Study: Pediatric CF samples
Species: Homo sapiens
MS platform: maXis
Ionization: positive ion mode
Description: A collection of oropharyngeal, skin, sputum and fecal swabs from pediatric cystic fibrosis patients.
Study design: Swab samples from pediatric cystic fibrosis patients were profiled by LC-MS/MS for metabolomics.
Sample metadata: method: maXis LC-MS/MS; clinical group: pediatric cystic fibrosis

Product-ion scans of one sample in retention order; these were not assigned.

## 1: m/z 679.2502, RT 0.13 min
337.1034 0.24
365.1347 1.00
366.1430 0.17

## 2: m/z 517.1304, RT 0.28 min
180.9022 0.07
191.0263 0.07
203.0512 0.14
219.0260 0.08
263.0569 0.07
335.0902 0.15
336.1022 0.08
337.1025 1.00
338.1036 0.29
365.1013 0.12

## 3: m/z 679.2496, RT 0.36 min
337.1033 0.37
338.1112 0.11
365.1351 1.00
366.1396 0.18

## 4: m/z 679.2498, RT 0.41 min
337.1035 0.48
338.1078 0.09
365.1346 1.00
366.1373 0.13

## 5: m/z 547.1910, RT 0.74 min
233.0804 0.12
337.1035 1.00
338.1075 0.22
339.1073 0.04

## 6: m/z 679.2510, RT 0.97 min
337.1028 0.47
338.1050 0.06
365.1340 1.00
366.1406 0.23

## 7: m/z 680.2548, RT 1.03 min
337.1031 0.55
338.1096 0.10
365.1349 1.00
366.1369 0.21

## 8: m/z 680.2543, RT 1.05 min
337.1013 0.56
338.1046 0.13
365.1354 1.00
366.1364 0.24
367.1408 0.04

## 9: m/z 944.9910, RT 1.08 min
234.0822 0.40
337.1018 0.38
338.1150 0.63
483.8951 0.46
544.3063 0.32
592.8547 0.45
657.9311 0.54
667.8663 0.47
766.9231 0.33
944.9980 1.00

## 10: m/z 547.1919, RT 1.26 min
82.0243 0.06
209.0541 0.04
233.0737 0.13
267.0507 0.05
300.9818 0.04
337.1040 1.00
338.1062 0.20
339.1060 0.06
371.9434 0.05
395.0098 0.04

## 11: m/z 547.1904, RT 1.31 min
233.0815 0.15
234.0850 0.14
337.1036 1.00
337.1637 0.06
338.1071 0.19
346.9769 0.07
349.0311 0.06
403.1461 0.06
462.8355 0.06
518.9083 0.05

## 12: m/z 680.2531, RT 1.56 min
337.1029 0.58
338.1096 0.10
365.1348 1.00
366.1338 0.23

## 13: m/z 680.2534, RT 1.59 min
337.1027 0.47
338.1091 0.10
365.1330 1.00
366.1375 0.25

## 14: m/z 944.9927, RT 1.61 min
233.0795 0.34
240.0855 0.30
261.0946 0.41
337.1056 0.81
396.9828 0.35
652.8965 0.34
707.7848 0.51
892.6088 0.31
945.0059 1.00

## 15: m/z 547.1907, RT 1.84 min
233.0778 0.16
235.0823 0.05
307.0981 0.04
337.1041 1.00
338.1001 0.19
339.1142 0.06
365.1362 0.05
397.0230 0.05
443.4851 0.04
530.6945 0.05

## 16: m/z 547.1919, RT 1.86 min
164.9184 0.06
232.9384 0.05
233.0714 0.05
337.1029 1.00
338.1038 0.16
339.1106 0.10
357.1140 0.05
464.9240 0.05
513.8784 0.04
524.7200 0.05

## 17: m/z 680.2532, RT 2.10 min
337.1033 0.40
338.1092 0.13
365.1343 1.00
366.1358 0.24
367.1389 0.07

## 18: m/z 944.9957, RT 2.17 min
183.0966 0.71
337.1074 0.90
497.0003 0.30
570.1544 0.32
579.0350 0.27
632.1888 0.29
758.9024 0.40
779.7564 0.32
877.8863 0.27
945.0098 1.00

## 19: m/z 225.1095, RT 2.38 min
77.0377 0.15
105.0338 1.00
149.0578 0.26
160.9901 0.15
179.0016 0.17
197.0122 0.11
199.0468 0.15
202.0139 0.16
215.0233 0.64
225.1059 0.15

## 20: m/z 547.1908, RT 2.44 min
97.0296 0.05
190.9472 0.06
233.0754 0.13
262.1264 0.06
292.9144 0.05
337.1047 1.00
338.1014 0.17
407.0534 0.05
449.0387 0.05
504.7096 0.05

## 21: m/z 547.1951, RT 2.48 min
149.0603 0.05
233.0765 0.18
304.3491 0.04
309.0018 0.04
335.1823 0.04
337.1031 1.00
338.1065 0.12
356.1066 0.05
407.0517 0.06
423.3930 0.05

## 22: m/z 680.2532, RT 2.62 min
337.1022 0.62
338.1077 0.15
365.1346 1.00
366.1371 0.28

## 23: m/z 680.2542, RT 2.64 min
337.1046 0.52
338.1071 0.09
365.1340 1.00
366.1375 0.28

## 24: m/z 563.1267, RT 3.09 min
203.0264 0.07
251.1246 1.00
255.0433 0.06
337.1056 0.24
338.1167 0.08
365.1329 0.09
403.0875 0.08
517.1193 0.11
518.1237 0.07
535.1301 0.06

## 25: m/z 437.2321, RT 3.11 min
107.0519 0.09
137.0584 0.42
163.0785 0.13
165.0924 0.13
190.0336 0.09
207.0706 0.09
215.0236 0.10
245.0911 0.18
251.1207 0.10
437.2354 1.00

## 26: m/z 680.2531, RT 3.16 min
337.1017 0.38
338.1068 0.09
365.1345 1.00
366.1387 0.21

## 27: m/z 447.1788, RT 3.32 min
99.0603 0.11
103.0366 0.13
155.1052 0.11
159.0255 0.13
215.0238 0.12
233.0786 0.16
255.0860 0.11
285.1298 1.00
391.1930 0.26
447.1809 0.49

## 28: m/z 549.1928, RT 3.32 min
97.0658 0.04
233.0748 0.17
234.0824 0.09
265.1399 0.06
267.1591 0.06
337.1049 1.00
338.1064 0.24
365.1355 0.05
387.1353 0.07
549.1954 0.07

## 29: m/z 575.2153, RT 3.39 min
233.0821 0.12
261.1125 0.18
262.1136 0.13
263.1245 0.10
265.0997 0.15
337.1051 1.00
338.1098 0.13
365.1336 0.82
366.1362 0.13
575.2100 0.47

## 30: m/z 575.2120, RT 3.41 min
233.0848 0.12
261.1075 0.33
262.1082 0.10
263.1521 0.10
265.1488 0.20
337.1015 1.00
338.1091 0.20
365.1347 0.84
366.1352 0.16
575.2102 0.45

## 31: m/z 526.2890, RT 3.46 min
227.0016 0.11
231.0534 0.19
247.0697 0.14
265.1412 0.15
267.1240 0.15
267.1671 0.15
319.1053 0.13
337.1068 0.62
337.1516 0.14
526.2933 1.00

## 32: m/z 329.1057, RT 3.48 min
81.0730 0.05
105.0330 0.18
149.0582 1.00
203.0657 0.07
219.1071 0.06
231.0562 0.10
249.0630 0.10
283.0506 0.06
319.1323 0.06
327.0796 0.06

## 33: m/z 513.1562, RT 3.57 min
181.0478 0.37
233.0747 0.11
251.1243 0.17
265.1383 0.17
267.1552 1.00
268.1590 0.21
283.1509 0.15
337.1046 0.19
451.1597 0.15
513.1576 0.40

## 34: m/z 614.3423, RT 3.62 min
137.0585 0.34
161.0386 0.30
167.0705 0.37
181.0497 1.00
249.1134 0.30
267.1591 0.32
338.1057 0.33
365.1352 0.40
368.2209 0.30
614.3450 0.95

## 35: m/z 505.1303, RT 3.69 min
151.0393 0.11
181.0506 0.24
243.1079 0.17
261.1023 0.21
267.1559 1.00
268.1566 0.11
337.1080 0.13
344.8729 0.10
502.7338 0.10
505.1260 0.64

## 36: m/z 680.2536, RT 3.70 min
337.1023 0.50
338.1071 0.11
365.1336 1.00
366.1398 0.22
367.1424 0.05

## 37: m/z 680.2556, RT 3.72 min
337.1023 0.54
338.1067 0.11
365.1349 1.00
366.1402 0.23

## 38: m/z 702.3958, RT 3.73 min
143.0767 0.14
163.0744 0.38
337.1006 0.23
341.0779 0.14
343.1483 0.20
365.1292 0.29
408.9950 0.14
420.2329 0.14
553.1047 0.14
702.3999 1.00

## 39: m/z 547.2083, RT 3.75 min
233.0791 0.14
309.1685 0.05
337.1026 1.00
338.1073 0.23
339.1082 0.05
547.2119 0.37

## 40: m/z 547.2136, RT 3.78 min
233.0806 0.20
261.1040 0.08
273.1157 0.07
307.1457 0.07
308.1524 0.08
319.1150 0.10
323.1151 0.06
337.1043 1.00
338.1025 0.40
547.2135 0.35

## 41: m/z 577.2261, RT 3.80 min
261.1107 0.20
263.1221 0.24
265.1402 0.93
267.1568 0.13
309.1661 0.08
337.1035 1.00
338.1034 0.18
365.1336 0.71
366.1365 0.20
577.2233 0.81

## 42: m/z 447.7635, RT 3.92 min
89.0638 0.25
133.0867 1.00
167.1052 0.39
177.1113 0.84
221.1376 0.32
255.0592 0.23
263.0808 0.36
266.0715 0.22
268.0979 0.25
407.0544 0.30

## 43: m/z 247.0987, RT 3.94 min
137.0425 0.21
155.0559 0.23
167.0525 0.16
175.0847 0.21
185.0650 0.27
191.0760 1.00
192.0773 0.16
193.0734 0.23
195.0670 0.16
229.0920 0.44

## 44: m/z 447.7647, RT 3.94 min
107.0444 0.13
142.9363 0.19
245.0688 0.26
251.0762 0.13
259.0840 0.13
261.1101 0.37
263.0796 0.28
268.0932 1.00
291.0878 0.16
445.2272 0.24

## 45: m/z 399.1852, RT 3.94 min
191.0739 0.11
193.0694 0.17
211.0881 0.40
229.0919 1.00
230.0931 0.26
231.0880 0.13
247.1022 0.63
248.1013 0.12
381.1739 0.28
399.1853 0.19

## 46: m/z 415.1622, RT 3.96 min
107.0463 0.09
207.0326 0.10
209.0504 0.24
211.0901 0.06
227.0573 0.27
229.0891 0.07
245.0667 1.00
246.0735 0.07
263.0784 0.92
264.0792 0.12

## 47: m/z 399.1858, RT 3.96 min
207.0323 0.11
211.0767 0.26
229.0901 1.00
230.0935 0.24
231.0908 0.10
245.0697 0.15
247.1021 0.52
248.1075 0.10
382.1794 0.10
399.1894 0.12

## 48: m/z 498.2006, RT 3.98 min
107.0487 1.00
108.0523 0.12
133.0655 0.22
185.0447 0.14
187.1102 0.55
259.0891 0.28
268.0954 0.53
281.1513 0.46
282.1612 0.13
498.1985 0.17

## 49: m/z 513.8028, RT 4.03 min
133.0849 0.48
155.0955 0.21
177.1117 1.00
179.1210 0.20
221.1404 0.27
233.0756 0.58
283.1758 0.22
303.1222 0.20
305.1422 0.32
511.2883 0.23

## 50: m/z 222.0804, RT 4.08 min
105.0335 0.65
149.0611 0.18
163.0219 0.13
181.0334 0.32
183.0321 0.07
189.0395 0.08
199.0441 1.00
200.0465 0.34
201.0420 0.23
207.0489 0.12

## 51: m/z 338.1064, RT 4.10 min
105.0333 0.71
106.0373 0.28
149.0572 0.19
160.9911 0.36
179.0019 0.19
181.0377 0.18
197.0101 0.46
199.0452 0.24
215.0215 1.00
216.0260 0.36

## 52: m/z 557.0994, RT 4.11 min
133.0839 0.37
177.1054 0.18
184.0716 0.23
215.0202 0.19
233.0751 0.27
267.0536 0.22
285.0618 0.39
347.0111 0.46
349.1600 0.16
365.0189 1.00

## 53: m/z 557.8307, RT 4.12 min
89.0617 0.43
133.0841 0.51
177.1134 0.25
221.1376 0.31
283.1758 0.25
347.0142 0.40
349.1598 0.24
351.1752 0.30
365.0187 1.00
366.0162 0.24

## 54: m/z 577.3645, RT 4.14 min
133.0854 0.08
233.0760 0.07
337.1043 0.12
365.1348 1.00
366.1378 0.27
367.1430 0.07

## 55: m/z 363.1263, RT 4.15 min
105.0352 0.66
161.0977 0.25
163.0741 1.00
164.0805 0.50
165.0785 0.33
195.0824 0.26
197.0146 0.56
267.0560 0.44
282.0833 0.28
347.1997 0.29

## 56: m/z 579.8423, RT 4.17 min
133.0824 0.15
177.1118 0.14
263.0900 0.11
265.1404 0.18
267.1567 0.20
337.1028 1.00
338.1093 0.32
365.1313 0.32
366.1398 0.31
367.1452 0.18

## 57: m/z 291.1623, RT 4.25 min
175.0815 0.25
176.0814 0.07
177.0768 0.08
193.0911 1.00
194.0948 0.33
195.0891 0.15
209.0665 0.23
213.0967 0.08
231.1076 0.07
273.1525 0.23

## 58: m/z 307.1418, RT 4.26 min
155.0383 0.13
173.0474 0.18
191.0586 0.39
209.0688 1.00
210.0723 0.07
227.0793 0.12

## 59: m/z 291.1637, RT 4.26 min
157.0699 0.04
175.0806 0.23
176.0837 0.06
193.0912 1.00
194.0933 0.24
195.0909 0.13
209.0681 0.11
231.1058 0.08
273.1531 0.05

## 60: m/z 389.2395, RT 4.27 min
176.0820 0.09
193.0912 1.00
194.0979 0.18
195.0905 0.14
209.0688 0.20
213.0962 0.09
231.1030 0.09
255.1441 0.12
273.1553 0.41
274.1605 0.08

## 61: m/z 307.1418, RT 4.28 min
155.0371 0.10
173.0485 0.18
191.0573 0.36
209.0678 1.00
210.0721 0.08
227.0804 0.09

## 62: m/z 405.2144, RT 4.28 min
119.0828 0.10
149.0606 0.12
155.0399 0.16
173.0481 0.17
191.0582 0.45
209.0683 1.00
210.0768 0.14
247.0770 0.08
307.1526 0.08
330.2068 0.08

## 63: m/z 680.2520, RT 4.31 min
337.1036 0.43
338.1062 0.10
365.1342 1.00
366.1373 0.27

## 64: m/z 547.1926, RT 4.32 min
233.0791 0.15
337.1030 1.00
338.1059 0.17

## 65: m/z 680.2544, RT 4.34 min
337.1039 0.49
338.1062 0.08
365.1343 1.00
366.1369 0.21
367.1389 0.05

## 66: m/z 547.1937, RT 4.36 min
233.0784 0.15
337.1028 1.00
338.1068 0.20

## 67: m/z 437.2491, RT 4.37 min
105.0339 0.19
105.0675 0.10
215.0212 0.16
225.0374 0.12
225.0676 0.09
233.0817 0.10
247.0827 0.15
435.2333 0.30
435.2724 0.09
437.2506 1.00

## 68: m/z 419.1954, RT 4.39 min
160.9906 0.17
203.0925 0.16
205.0806 0.14
211.0618 0.26
229.0750 0.37
233.0766 0.25
247.0818 1.00
248.0873 0.15
263.1121 0.12
265.0974 0.49

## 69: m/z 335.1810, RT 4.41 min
83.9770 0.21
105.0368 0.94
106.0393 0.38
107.0487 0.35
149.0600 0.89
150.0633 0.38
184.1439 0.21
205.1228 0.31
247.0950 0.20
335.1783 1.00

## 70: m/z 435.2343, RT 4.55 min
105.0366 0.14
155.1065 0.11
167.0638 0.15
177.1084 0.15
256.0475 0.10
331.2202 0.10
337.1882 0.10
380.1506 0.10
433.2207 0.22
435.2399 1.00

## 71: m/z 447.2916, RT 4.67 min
93.0692 0.06
99.0442 0.06
163.0913 0.06
181.0653 0.05
196.0928 0.06
224.1011 0.10
237.1115 0.06
261.1071 0.08
445.2635 0.06
447.2893 1.00

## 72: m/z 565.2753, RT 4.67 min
251.1569 0.08
335.1788 0.11
337.1035 1.00
338.1045 0.20

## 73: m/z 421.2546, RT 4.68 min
102.1012 0.11
139.0779 0.11
180.9900 0.15
195.0665 0.11
199.0417 0.16
233.1004 0.12
234.0840 0.17
277.1851 0.13
419.2326 0.18
421.2566 1.00

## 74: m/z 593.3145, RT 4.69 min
243.0958 0.09
249.1462 0.07
251.1632 0.10
277.1774 0.12
279.1521 0.08
281.1398 0.08
337.1027 0.19
365.1329 1.00
366.1333 0.27
391.2058 0.07

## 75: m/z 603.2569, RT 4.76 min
163.0741 0.05
261.1045 0.16
262.1099 0.04
289.1396 0.06
313.1106 0.04
365.1346 1.00
366.1363 0.26

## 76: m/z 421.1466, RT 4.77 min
91.0741 0.08
123.0425 0.08
151.0744 0.12
152.9951 0.16
233.0757 0.10
261.1112 0.10
335.1863 0.08
419.1977 0.08
419.2378 0.21
421.1426 1.00

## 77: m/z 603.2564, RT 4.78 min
261.1078 0.26
262.1146 0.04
289.1344 0.05
291.1485 0.05
365.1345 1.00
366.1343 0.23

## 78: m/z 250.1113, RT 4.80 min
105.0328 1.00
106.0383 0.11
135.0532 0.17
163.0724 0.11
199.0451 0.65
200.0457 0.25
201.0426 0.25
221.0635 0.43
239.0747 0.42
240.0753 0.15

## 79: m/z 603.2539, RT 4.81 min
261.1085 0.29
365.1350 1.00
366.1370 0.17

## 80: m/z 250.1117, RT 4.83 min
105.0334 0.52
117.0391 0.14
135.0496 0.10
181.0347 0.16
199.0435 1.00
200.0454 0.25
201.0431 0.12
221.0636 0.17
239.0769 0.52
241.0721 0.13

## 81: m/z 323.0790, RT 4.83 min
152.0653 0.08
160.9914 0.22
179.0002 0.29
197.0102 0.42
198.0161 0.15
202.0105 0.07
215.0199 1.00
229.0403 0.16
233.0337 0.18
269.0333 0.07

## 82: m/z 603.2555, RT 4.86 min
261.1076 0.24
262.1132 0.04
365.1348 1.00
366.1395 0.23
367.1399 0.05

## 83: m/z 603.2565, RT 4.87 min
261.1087 0.24
262.1098 0.04
365.1341 1.00
366.1381 0.19

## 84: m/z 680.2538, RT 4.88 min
337.1039 0.43
338.1083 0.10
365.1343 1.00
366.1381 0.18
367.1405 0.06

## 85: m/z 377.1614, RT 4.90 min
105.0345 0.22
160.9900 0.13
179.0002 0.14
197.0105 0.16
197.0828 0.30
215.0210 0.43
258.1000 1.00
277.0729 0.13
295.0843 0.47
313.0959 0.27

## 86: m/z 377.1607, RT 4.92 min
105.0337 0.19
178.9995 0.15
197.0129 0.18
197.0809 0.38
209.0679 0.10
215.0218 0.52
258.1003 1.00
277.0748 0.24
295.0828 0.65
313.0953 0.25

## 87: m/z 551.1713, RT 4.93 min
197.0105 0.38
215.0215 0.80
233.0316 0.25
261.1076 0.44
295.0834 0.82
296.0864 0.35
313.0508 0.49
313.0934 1.00
331.0596 0.76
333.0562 0.47

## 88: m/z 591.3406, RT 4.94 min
261.1084 0.79
262.1099 0.08
271.1352 0.07
335.2079 0.10
353.2278 1.00
354.2301 0.19
355.2298 0.06
365.1382 0.06
371.2258 0.19
372.2262 0.11

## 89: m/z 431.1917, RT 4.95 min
105.0353 0.44
149.0972 0.24
182.0346 0.20
199.0466 1.00
215.0216 0.29
221.0660 0.35
239.0756 0.85
261.1008 0.20
279.1045 0.23
287.1266 0.28

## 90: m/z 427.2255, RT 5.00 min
191.0692 0.18
211.0753 0.13
215.0231 0.14
229.0894 0.12
247.0973 0.25
248.1002 0.15
259.1202 0.12
369.1917 0.23
387.2036 0.18
427.2280 1.00

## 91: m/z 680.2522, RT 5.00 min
337.1049 0.53
338.1107 0.15
339.1060 0.04
353.2252 0.05
365.1342 1.00
366.1364 0.17

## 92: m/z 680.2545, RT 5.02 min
337.1031 0.52
338.1089 0.07
365.1337 1.00
366.1356 0.19

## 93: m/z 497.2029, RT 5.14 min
133.0999 0.12
163.0703 0.07
175.1097 0.07
259.0929 1.00
260.0992 0.10
261.1084 0.95
262.1136 0.10
377.1551 0.11
437.1798 0.15
497.2021 0.15

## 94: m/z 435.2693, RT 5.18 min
145.0984 0.03
195.1333 0.04
215.0206 0.04
227.1284 0.11
263.0855 0.03
273.0562 0.04
333.2399 0.04
382.1448 0.04
433.2505 0.12
435.2670 1.00

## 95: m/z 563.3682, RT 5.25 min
231.1076 0.03
261.1058 0.04
292.1624 0.04
325.1339 0.04
337.1017 0.21
338.0984 0.04
351.2070 0.04
369.2021 0.04
561.3341 0.07
563.3723 1.00

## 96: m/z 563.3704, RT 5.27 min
177.0510 0.04
251.1256 0.05
261.1118 0.06
337.1015 0.21
357.2062 0.04
365.1359 0.05
366.1454 0.04
465.1331 0.04
561.3480 0.12
563.3724 1.00

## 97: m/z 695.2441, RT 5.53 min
337.1042 0.10
351.1806 0.04
353.0977 1.00
354.1021 0.29
365.1318 0.92
366.1361 0.25

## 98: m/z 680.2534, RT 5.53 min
337.1017 0.38
338.1094 0.06
353.0981 1.00
354.1036 0.07
365.1339 0.93
366.1385 0.18

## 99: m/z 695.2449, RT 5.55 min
261.1232 0.04
337.1009 0.19
338.1126 0.07
353.0984 0.79
354.1064 0.13
365.1338 1.00
366.1350 0.16
367.1399 0.05
379.1746 0.05
382.1212 0.05

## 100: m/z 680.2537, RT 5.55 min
337.1021 0.47
338.1050 0.08
353.0977 0.21
365.1352 1.00
366.1406 0.19

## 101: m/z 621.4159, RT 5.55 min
277.1731 0.05
305.2021 0.04
307.1547 0.05
309.1664 0.05
337.1033 0.19
353.0965 0.04
365.1408 0.06
372.1827 0.05
619.3503 0.05
621.4163 1.00

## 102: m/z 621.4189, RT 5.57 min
83.0822 0.04
107.0909 0.04
237.1564 0.05
335.0812 0.05
337.1100 0.17
353.1086 0.05
365.1350 0.12
365.1746 0.04
516.8273 0.05
621.4182 1.00

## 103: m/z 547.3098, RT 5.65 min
189.1113 0.05
227.1269 0.06
233.0792 0.16
245.1460 0.06
337.1020 1.00
338.1102 0.14
545.3546 0.09

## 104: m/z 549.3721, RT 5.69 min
125.0944 0.05
171.1000 0.05
227.1259 0.04
233.0835 0.08
257.1245 0.05
337.1033 1.00
338.1083 0.24
373.2225 0.06
547.3644 0.21
549.3751 0.54

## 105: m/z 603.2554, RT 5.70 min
227.1342 0.16
261.1040 0.32
262.1153 0.14
314.1441 0.11
337.1055 0.30
353.0989 0.15
354.1032 0.13
365.1347 1.00
366.1371 0.45
601.3732 0.16

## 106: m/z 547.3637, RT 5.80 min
189.1157 0.04
233.0756 0.10
337.1042 1.00
338.1080 0.25
431.2793 0.05
545.3591 0.07
547.3660 0.34

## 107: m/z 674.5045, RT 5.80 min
149.0591 0.23
163.0717 0.26
177.1079 0.11
335.1828 0.15
335.2249 0.17
337.1045 0.46
359.1474 0.16
361.2349 0.17
365.1353 1.00
553.3184 0.13

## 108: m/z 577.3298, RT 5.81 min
193.1183 0.06
261.1077 0.45
267.1525 0.06
333.1674 0.05
337.1033 1.00
338.1028 0.15
363.2117 0.08
365.1322 0.38
366.1351 0.07
367.1361 0.05

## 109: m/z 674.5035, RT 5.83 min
149.0584 0.12
163.0750 0.42
222.1485 0.09
226.9487 0.09
265.1587 0.09
337.1029 0.28
359.1449 0.19
363.2085 0.09
365.1342 1.00
674.5013 0.12

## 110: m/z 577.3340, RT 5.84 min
189.1064 0.07
227.1246 0.12
261.1086 0.58
262.1093 0.11
263.1621 0.07
337.1043 1.00
338.1054 0.29
365.1332 0.40
575.3244 0.06
577.3300 0.11

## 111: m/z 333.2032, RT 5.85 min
94.0729 0.04
105.0331 0.86
149.0599 1.00
150.0647 0.12

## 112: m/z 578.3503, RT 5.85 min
245.1322 0.11
261.1105 0.52
265.1443 0.09
265.1804 0.09
337.1024 1.00
338.1077 0.40
365.1384 0.28
366.1376 0.22
367.1389 0.09
373.2203 0.19

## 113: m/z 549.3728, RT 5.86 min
233.0789 0.09
261.1058 0.04
337.1050 1.00
338.1028 0.25
547.2552 0.04
547.3682 0.36
549.3735 0.19

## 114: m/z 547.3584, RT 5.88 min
233.0773 0.22
335.0890 0.06
337.1028 1.00
338.1055 0.16
545.3447 0.08

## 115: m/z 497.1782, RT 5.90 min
157.0786 0.05
233.0769 0.18
257.0775 0.05
261.1075 0.16
337.1252 0.05
378.6647 0.05
381.0965 0.09
382.0963 0.05
431.0024 0.05
497.1734 1.00

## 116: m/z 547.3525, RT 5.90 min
189.1113 0.06
217.1479 0.05
233.0768 0.11
245.1400 0.05
337.1038 1.00
338.1064 0.21
387.2404 0.05
545.3399 0.14

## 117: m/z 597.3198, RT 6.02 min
189.1238 0.09
227.1236 0.19
285.1163 0.15
286.1202 0.11
365.1376 0.11
409.2224 0.20
410.2166 0.10
437.2060 0.17
595.3331 0.13
597.3177 1.00

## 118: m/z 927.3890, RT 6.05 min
125.0628 0.11
337.1140 0.14
365.1370 0.13
687.3082 0.14
808.2989 0.10
867.3537 0.31
922.9211 0.12
923.0225 0.34
924.0416 0.17
927.3768 1.00
